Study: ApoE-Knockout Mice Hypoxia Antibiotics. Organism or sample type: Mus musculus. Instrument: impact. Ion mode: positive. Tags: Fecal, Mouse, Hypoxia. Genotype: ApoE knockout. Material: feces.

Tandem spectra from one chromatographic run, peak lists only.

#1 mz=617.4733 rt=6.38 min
319.224 100
540.008 74
321.240 71
455.988 47
320.230 39
617.475 39
229.927 29
477.995 26
475.998 25
393.969 25

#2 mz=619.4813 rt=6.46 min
540.007 100
477.989 48
558.018 34
393.972 31
475.991 27
289.944 16
455.988 16
619.485 14
331.955 14
541.007 13

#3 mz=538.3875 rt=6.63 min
400.283 100
258.185 49
401.288 33
228.138 14
372.252 14
259.188 11
356.220 10
217.144 10
230.154 10
202.125 9

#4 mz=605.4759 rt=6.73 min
605.472 100
307.219 27
321.239 13
184.073 9
123.047 8
104.104 7
117.099 7
165.100 7
268.297 7
336.275 7

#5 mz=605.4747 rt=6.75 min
605.474 100
307.225 36
321.238 18
308.228 5
322.245 3
209.126 2
125.103 2
545.344 1
379.155 1
211.123 1

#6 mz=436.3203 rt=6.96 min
364.226 100
380.259 81
365.230 42
217.146 29
336.196 25
436.321 24
324.195 17
188.106 16
202.123 15
366.235 14

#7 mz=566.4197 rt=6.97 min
286.217 100
400.285 48
287.220 25
401.286 22
228.140 12
230.154 8
371.254 4
244.174 4
217.147 4
188.112 4

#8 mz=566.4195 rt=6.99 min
286.216 100
400.285 75
401.286 23
287.219 21
230.156 16
228.140 14
217.148 9
188.106 8
214.123 7
229.142 7

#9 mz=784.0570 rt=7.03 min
184.074 100
564.371 19
505.339 18
234.182 14
115.075 14
621.422 13
737.560 12
137.110 11
146.984 11
233.171 11

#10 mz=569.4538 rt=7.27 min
219.176 100
220.178 14
164.920 10
221.179 4
282.263 4
163.040 3
179.149 3
216.931 3
226.954 3
203.144 3

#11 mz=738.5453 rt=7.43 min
738.552 100
735.519 13
671.443 10
148.012 9
117.090 9
257.022 9
495.328 9
512.335 9
336.199 8
222.063 8

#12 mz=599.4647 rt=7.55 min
599.462 100
226.955 16
158.964 15
282.289 9
390.921 9
467.317 9
200.949 9
206.897 9
252.274 9

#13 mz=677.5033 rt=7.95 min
677.506 100
200.954 18
590.475 17
435.283 16
226.952 14
592.493 11
128.033 10
158.961 10
97.105 9
293.305 9
